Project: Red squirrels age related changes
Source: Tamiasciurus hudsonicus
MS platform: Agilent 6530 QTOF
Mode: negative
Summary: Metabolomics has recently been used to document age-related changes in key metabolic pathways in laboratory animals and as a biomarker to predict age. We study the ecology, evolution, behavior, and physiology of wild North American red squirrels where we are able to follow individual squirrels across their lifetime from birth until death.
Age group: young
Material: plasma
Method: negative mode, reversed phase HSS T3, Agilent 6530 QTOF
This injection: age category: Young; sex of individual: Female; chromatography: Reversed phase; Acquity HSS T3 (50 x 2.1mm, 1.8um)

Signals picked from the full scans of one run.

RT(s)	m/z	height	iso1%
1377	790.496	1.2e3	69
1377	927.542	9.6e2	-
1377	849.526	1.2e3	-
1377	733.425	1.1e3	-
1377	441.250	8.1e2	-
1378	721.461	3.0e3	-
1378	613.522	2.3e3	-
1378	409.122	1.8e3	-
1378	656.405	1.6e3	-
1378	313.169	1.6e3	-
1378	676.461	1.6e3	-
1378	694.436	1.5e3	-
1378	409.185	1.5e3	-
1378	843.631	1.5e3	-
1378	615.516	1.4e3	-
1378	940.679	1.2e3	-
1378	970.664	1.1e3	-
1378	408.191	9.0e2	-
1378	407.193	3.8e3	-
1378	655.411	3.6e3	-
1378	595.345	3.2e3	-
1378	994.723	3.0e3	61
1378	663.427	2.8e3	-
1378	710.462	2.7e3	-
1378	644.438	2.7e3	61
1378	883.705	2.7e3	71
1378	957.710	2.7e3	81
1378	643.445	2.6e3	-
1378	458.157	2.6e3	-
1378	711.454	2.5e3	70
1378	438.140	2.5e3	-
1378	951.686	2.5e3	-
1378	153.868	2.3e3	-
1378	384.259	2.3e3	-
1378	715.448	2.2e3	61
1378	657.400	2.2e3	52
1378	461.313	2.2e3	-
1378	426.174	2.1e3	-
1378	752.411	2.1e3	71
1378	397.215	2.1e3	-
1378	416.146	2.0e3	-
1378	680.433	1.9e3	62
1378	727.608	1.9e3	47
1378	758.458	1.8e3	74
1378	814.509	1.8e3	49
1378	502.174	1.7e3	-
1378	435.185	1.7e3	-
1378	446.177	1.6e3	-
1378	504.173	1.4e3	-
1378	677.468	1.4e3	-
1378	998.683	1.4e3	-
1378	427.177	1.3e3	-
1378	941.678	1.2e3	60
1378	762.452	1.1e3	-
1378	685.417	1.1e3	-
1378	460.155	1.1e3	-
1378	959.686	1.1e3	-
1378	689.454	1.0e3	-
1378	466.188	8.0e2	-
1378	764.481	7.9e2	-
1379	906.830	3.2e3	35
1379	396.198	2.6e3	-
1379	812.496	2.5e3	59
1379	479.193	1.5e3	-
1379	475.183	1.3e3	-
1379	772.463	8.1e2	-
1379	464.182	8.0e2	-
1379	840.516	2.4e3	67
1379	485.212	2.1e3	-
1379	768.475	9.8e2	69
1380	596.386	1.5e3	-
1380	411.119	1.3e3	-
1380	347.222	1.1e3	-
1380	497.167	9.8e2	-
1380	821.449	9.4e2	-
1380	421.149	3.0e3	23
1380	331.263	2.6e3	-
1380	898.547	2.1e3	-
1380	585.183	1.8e3	48
1380	531.349	1.3e3	-
1380	922.560	1.1e3	-
1380	925.540	1.1e3	-
1380	889.547	9.8e2	-
1380	810.484	9.4e2	-
1380	952.564	8.8e2	-
1381	857.526	3.4e3	-
1381	678.453	2.8e3	60
1381	599.192	2.2e3	50
1381	136.892	2.1e3	-
1381	495.370	1.9e3	-
1381	760.473	1.6e3	53
1381	297.279	1.3e3	-
1381	884.541	1.2e3	-
1381	764.491	9.1e2	-
1381	845.541	9.0e2	-
1381	894.566	3.0e3	-
1381	430.183	1.8e3	-
1381	768.471	1.3e3	51
1381	440.215	1.3e3	-
1381	713.512	1.2e3	-
1381	948.561	1.0e3	-
1381	776.536	1.0e3	-
1381	703.481	9.8e2	-
1381	452.206	9.2e2	-
1381	972.552	9.1e2	-
1381	951.570	9.0e2	-
1382	866.540	3.4e3	-
1382	905.584	2.0e3	-
1382	896.565	1.3e3	48
1382	403.165	1.2e3	-
1382	379.158	1.1e3	-
1382	962.539	1.1e3	-
1382	946.555	1.1e3	-
1382	714.509	9.3e2	-
1382	256.236	9.3e2	-
1382	138.896	8.2e2	-
1382	944.544	1.8e3	58
1382	226.977	1.2e3	-
1382	968.544	1.1e3	-
1382	518.152	9.9e2	-
1382	788.513	9.3e2	-
1382	907.566	8.7e2	-
1382	583.355	8.7e2	-
1382	380.273	8.5e2	-
1383	407.315	2.1e3	-
1383	906.581	2.1e3	-
1383	486.212	1.7e3	-
1383	844.535	1.3e3	67
1383	512.203	1.2e3	-
1383	532.218	1.0e3	-
1383	164.920	9.0e2	-
1383	892.537	3.5e3	59
1383	337.235	3.3e3	-
1383	666.452	3.1e3	57
1383	970.533	2.5e3	55
1383	910.586	2.4e3	46
1383	830.524	1.6e3	-
1383	652.443	1.5e3	-
1383	432.174	1.5e3	-
1383	587.191	1.4e3	57
1383	960.514	1.4e3	-
1383	315.253	1.3e3	-
1383	388.148	1.2e3	-
1383	816.503	1.1e3	-
1383	680.451	1.1e3	-
1383	710.461	8.8e2	-
1383	838.535	8.3e2	-
1384	270.251	3.8e3	-
1384	398.179	2.3e3	-
1384	399.263	1.8e3	-
1384	573.186	1.5e3	-
1384	772.487	1.5e3	-
1384	399.182	1.1e3	-
1384	394.291	8.3e2	-
1384	704.466	1.5e3	-
1384	937.453	1.2e3	-
1384	457.202	1.1e3	-
1384	516.159	9.8e2	-
1384	474.205	8.9e2	-
1385	516.153	1.5e3	-
1385	921.561	1.3e3	-
1385	375.253	1.3e3	-
1385	436.190	1.2e3	-
1385	947.493	1.1e3	-
1385	778.550	9.2e2	-
1385	384.936	8.4e2	-
1385	952.552	8.2e2	-
1385	481.327	1.5e3	44
1385	397.227	1.4e3	-
1385	487.306	1.2e3	-
1385	882.539	1.2e3	68
1385	494.199	1.1e3	-
1385	880.551	1.1e3	-
1385	470.196	1.0e3	-
1385	889.564	9.6e2	-
1385	963.541	8.9e2	-
1385	171.945	8.7e2	-
1385	431.189	8.4e2	-
1385	774.510	8.1e2	-
1386	864.552	2.3e3	57
1386	891.540	1.8e3	-
1386	912.572	7.9e2	-
1386	884.563	2.2e3	-
1386	969.534	1.7e3	-
1386	986.533	1.6e3	-
1386	812.508	1.1e3	-
1386	946.542	1.1e3	-
1386	990.525	8.8e2	-
1386	499.349	8.7e2	-
1387	428.187	3.4e3	-
1387	203.972	1.9e3	-
1387	148.932	1.6e3	-
1387	996.539	1.5e3	68
1387	772.507	1.5e3	57
1387	958.504	1.2e3	65
1387	539.358	1.2e3	-
1387	818.526	1.1e3	65
1387	987.524	9.0e2	-
1387	874.552	1.7e3	-
1387	159.947	1.4e3	-
1387	219.954	8.5e2	-
1388	146.924	3.2e3	-
1388	968.531	2.7e3	-
1388	853.547	1.7e3	-
1388	295.263	3.2e3	23
1388	134.864	2.1e3	-
1388	468.216	2.1e3	42
1388	449.313	1.6e3	-
1388	165.896	1.6e3	-
1388	597.356	1.4e3	-
1388	607.390	8.8e2	-
1388	804.544	8.1e2	-
1389	842.552	3.8e3	55
1389	138.893	1.7e3	-
1389	931.559	1.2e3	-
1389	441.245	8.6e2	-
1389	998.542	8.5e2	-
1389	922.555	8.4e2	-
1389	881.542	8.1e2	-
1389	121.904	1.4e3	-
1389	215.034	1.2e3	-
1389	988.529	1.1e3	47
1389	855.553	9.5e2	-
1390	988.514	1.0e3	51
1390	207.835	9.1e2	-
1390	889.577	8.8e2	-
1390	209.920	8.7e2	-
1390	338.903	8.6e2	-
1390	906.549	8.2e2	-
1390	119.908	3.8e3	-
1390	192.928	2.9e3	-
1390	916.536	2.1e3	55
1390	102.954	1.6e3	-
1390	994.522	1.6e3	58
1390	102.934	1.6e3	-
1390	194.925	1.3e3	-
1390	355.285	1.1e3	-
1391	231.932	3.1e3	-
1391	218.954	2.3e3	-
1391	207.923	2.2e3	-
1391	148.932	1.5e3	-
1391	205.839	1.2e3	-
1391	376.926	1.1e3	-
1391	984.514	1.0e3	-
1391	403.162	9.9e2	-
1391	221.902	9.9e2	-
1391	232.927	8.7e2	-
1391	162.840	8.5e2	-
1391	352.917	1.2e3	-
1391	201.892	8.9e2	-
1391	219.951	8.8e2	-
1391	483.328	8.1e2	-
1392	362.945	3.0e3	-
1392	182.900	1.2e3	-
1392	903.576	2.3e3	-
1392	115.956	1.4e3	-
1392	375.268	1.2e3	-
1392	323.293	1.2e3	-
1392	164.922	1.1e3	-
1392	936.546	1.1e3	-
1392	802.534	9.6e2	61
1392	830.536	9.6e2	-
1392	845.549	9.1e2	-
1392	896.555	7.9e2	-
1393	868.549	3.1e3	58
1393	846.553	2.9e3	46
1393	946.559	2.3e3	65
1393	895.569	1.2e3	53
1393	970.549	1.2e3	-
1393	841.534	1.0e3	-
1393	881.558	9.2e2	-
1393	909.539	8.1e2	-
1393	535.363	8.8e2	-
1394	487.227	2.2e3	-
1394	411.136	2.0e3	-
1394	698.462	1.1e3	-
1394	790.527	1.0e3	51
1394	409.139	9.1e2	-
1394	409.209	2.7e3	-
1394	460.172	2.2e3	41
1394	680.495	2.1e3	-
1394	284.417	1.9e3	-
1394	719.475	1.9e3	47
1394	892.520	1.7e3	-
1394	525.337	1.7e3	-
1394	418.160	1.7e3	-
1394	399.208	1.5e3	-
1394	827.519	1.5e3	-
1394	411.199	1.4e3	-
1394	647.473	1.4e3	-
1394	649.472	1.2e3	-
1394	477.201	1.2e3	-
1394	762.483	1.1e3	-
1394	796.515	1.1e3	-
1394	313.171	1.1e3	-
1394	815.526	8.9e2	-
1394	798.525	8.7e2	-
1394	673.456	8.2e2	-
1395	666.455	3.7e3	67
1395	446.191	3.5e3	45
1395	659.437	3.2e3	46
1395	398.214	3.2e3	-
1395	725.493	2.3e3	47
1395	440.156	2.3e3	-
1395	460.179	1.9e3	-
1395	692.493	1.8e3	58
1395	463.326	1.8e3	-
1395	896.771	1.7e3	-
1395	957.739	1.7e3	65
1395	963.753	1.6e3	-
1395	688.449	1.6e3	-
1395	429.194	1.5e3	-
1395	729.621	1.3e3	64
1395	437.199	1.2e3	-
1395	947.727	1.2e3	-
1395	321.174	1.1e3	-
1395	816.535	1.0e3	-
1395	975.720	1.0e3	-
1395	890.758	9.7e2	-
1395	450.184	9.3e2	-
1395	715.483	9.2e2	-
1395	690.449	9.2e2	-
1395	740.517	9.1e2	-
1395	597.357	8.9e2	-
1395	699.464	8.6e2	-
1395	829.442	8.0e2	-
1395	825.513	3.3e3	-
1395	684.457	1.8e3	67
1395	581.368	1.2e3	-
1396	826.517	3.2e3	-
1396	583.357	1.0e3	-
1396	893.519	1.0e3	-
1396	499.182	1.0e3	-
1396	305.179	9.7e2	-
1396	793.481	8.7e2	64
1396	970.529	1.5e3	62
1396	839.482	1.3e3	-
1396	555.212	9.2e2	-
1396	524.208	8.9e2	-
1397	601.204	3.3e3	50
1397	423.164	3.2e3	-
1397	471.199	3.0e3	-
1397	840.534	2.9e3	48
1397	587.202	2.6e3	58
1397	876.538	1.3e3	-
1397	944.513	9.6e2	70
1397	435.193	8.9e2	-
1397	960.506	8.7e2	-
1397	955.536	8.4e2	-
1397	425.166	8.3e2	-
1397	325.310	3.3e3	32
1397	894.566	1.7e3	-
1397	954.532	1.6e3	49
1397	313.171	8.6e2	-
1398	401.283	1.3e3	-
1398	498.258	1.0e3	-
1398	720.497	1.1e3	72
1399	459.223	1.4e3	-
1399	624.424	1.0e3	-
1399	882.554	1.0e3	57
1399	926.542	9.9e2	-
1399	613.216	9.2e2	-
1399	910.546	9.2e2	-
1399	428.184	1.9e3	-
1399	496.217	1.8e3	34
1399	438.208	1.7e3	-
1399	627.225	1.1e3	45
1399	355.287	1.1e3	-
1399	472.208	9.8e2	-
1399	449.182	8.6e2	-
1399	802.548	8.0e2	-
1400	920.543	2.7e3	49
1400	774.530	2.0e3	57
1400	876.577	1.5e3	-
1400	948.534	9.9e2	66
1400	989.530	8.6e2	-
1400	998.553	2.6e3	-
1400	912.556	2.1e3	61
1400	573.312	1.7e3	45
1400	570.199	1.1e3	-
1400	980.539	9.7e2	-
1401	992.530	1.2e3	50
1401	642.343	1.0e3	-
1401	441.255	9.8e2	-
1401	321.179	9.7e2	-
1401	856.543	8.5e2	-
1401	467.331	1.3e3	33
1401	990.519	1.2e3	-
1401	809.514	9.1e2	-
1402	470.212	1.7e3	-
1402	919.554	1.5e3	-
1402	487.300	1.4e3	-
1402	904.575	1.6e3	-
1402	148.930	1.6e3	-
1402	882.545	1.0e3	-
1402	828.543	8.0e2	51
1403	996.542	2.5e3	71
1403	215.958	1.3e3	-
1403	987.509	8.8e2	-
1403	968.539	8.7e2	60
